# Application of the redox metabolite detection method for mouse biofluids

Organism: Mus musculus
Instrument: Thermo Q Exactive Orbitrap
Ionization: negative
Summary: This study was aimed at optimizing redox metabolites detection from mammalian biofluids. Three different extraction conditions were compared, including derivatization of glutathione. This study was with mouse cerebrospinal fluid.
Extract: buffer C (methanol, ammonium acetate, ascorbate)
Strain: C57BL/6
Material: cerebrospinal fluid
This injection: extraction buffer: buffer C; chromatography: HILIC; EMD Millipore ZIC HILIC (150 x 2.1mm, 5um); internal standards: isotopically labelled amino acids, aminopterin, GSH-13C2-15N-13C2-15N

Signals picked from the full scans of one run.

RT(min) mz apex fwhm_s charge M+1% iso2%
7.51 257.983 9.9e4 3 - - -
7.51 249.044 5.7e4 14 - - -
7.51 323.045 4.7e4 14 - - -
7.51 427.057 3.4e4 3 - - -
7.51 367.055 2.4e4 5 - - -
7.52 163.026 2.6e5 21 - - -
7.52 135.057 2.3e5 6 - - -
7.52 409.046 1.9e5 12 - - -
7.52 151.062 1.7e5 20 - - -
7.52 180.068 1.7e5 18 - - -
7.52 390.039 1.7e5 12 - - -
7.52 88.988 1.6e5 21 - - -
7.52 124.992 1.5e5 6 - - -
7.52 408.062 1.2e5 14 1 13 -
7.52 306.988 9.5e4 5 - - -
7.52 413.087 8.0e4 3 - - -
7.52 332.064 7.9e4 3 - - -
7.52 302.054 7.4e4 3 - - -
7.52 384.053 6.6e4 12 - - -
7.52 274.059 6.3e4 5 - - -
7.52 289.039 6.2e4 4 - - -
7.52 350.056 5.9e4 18 - - -
7.52 298.945 5.4e4 5 - - -
7.52 217.017 5.0e4 17 - - -
7.52 191.990 4.8e4 23 - - -
7.52 127.077 4.3e4 30 - - -
7.52 364.994 3.8e4 5 - - -
7.52 122.033 3.4e4 27 - - -
7.52 281.017 3.3e4 5 - - -
7.52 375.040 3.3e4 5 - - -
7.52 189.092 3.2e4 9 - - -
7.52 426.073 3.2e4 5 - - -
7.52 127.041 3.0e4 15 - - -
7.52 258.064 2.9e4 6 - - -
7.52 286.059 2.8e4 8 - - -
7.52 423.060 2.7e4 6 - - -
7.52 212.019 2.6e4 18 - - -
7.52 244.987 2.6e4 11 - - -
7.52 304.069 2.4e4 6 - - -
7.52 402.079 2.4e4 11 - - -
7.52 322.060 2.3e4 14 - - -
7.54 330.049 2.1e5 24 1 18 2
7.54 233.032 8.6e4 14 - - -
7.54 336.059 6.6e4 31 - - -
7.54 424.057 5.8e4 13 - - -
7.54 313.006 5.2e4 15 - - -
7.54 326.984 3.7e4 17 - - -
7.54 422.058 3.7e4 23 - - -
7.57 76.970 2.5e5 17 - - -
7.57 131.019 2.0e5 6 - - -
7.57 372.973 1.8e5 15 1 15 -
7.57 381.034 1.2e5 15 - - -
7.57 305.002 9.6e4 17 - - -
7.57 405.063 9.3e4 15 1 15 -
7.57 130.011 8.1e4 6 - - -
7.57 829.119 7.6e4 14 - - -
7.57 294.011 6.2e4 17 - - -
7.57 390.984 4.9e4 18 - - -
7.57 387.984 3.7e4 16 - - -
7.57 389.068 3.0e4 11 - - -
7.57 349.060 2.7e4 19 - - -
7.57 118.052 2.7e4 8 - - -
7.57 191.034 2.6e4 12 - - -
7.57 170.998 2.5e4 12 - - -
7.57 277.058 2.5e4 22 - - -
7.57 632.065 2.4e4 12 1 50 -
7.57 257.032 2.4e4 14 - - -
7.57 170.011 2.3e4 8 - - -
7.59 616.091 2.0e5 15 - - -
7.59 364.054 1.8e5 17 - - -
7.59 404.047 1.0e5 25 - - -
7.59 371.989 3.4e4 17 - - -
7.59 166.055 1.5e5 35 - - -
7.59 189.053 1.2e5 36 - - -
7.59 171.031 9.8e4 21 - - -
7.59 144.031 9.1e4 36 - - -
7.59 423.073 5.8e4 16 - - -
7.59 303.037 5.6e4 17 - - -
7.59 132.031 3.5e4 17 - - -
7.59 594.096 3.1e4 11 - - -
7.59 249.173 2.6e4 9 - - -
7.59 265.165 2.3e4 6 - - -
7.59 137.988 2.3e4 11 - - -
7.61 381.081 1.1e5 14 - - -
7.61 342.046 4.6e4 20 - - -
7.62 272.090 2.0e5 24 1 14 -
7.62 86.025 1.3e5 32 - - -
7.62 103.999 6.7e4 53 - - -
7.62 167.853 4.7e4 11 - - -
7.62 419.037 4.4e4 12 - - -
7.62 93.002 4.3e4 51 - - -
7.62 182.965 4.3e4 90 - - -
7.62 371.977 4.0e4 18 - - -
7.62 409.029 3.3e4 7 - - -
7.62 166.045 3.2e4 12 - - -
7.62 457.178 2.9e4 14 - - -
7.62 313.106 2.8e4 17 - - -
7.62 399.092 2.7e4 9 - - -
7.62 118.999 2.5e4 18 - - -
7.62 352.070 2.3e4 14 - - -
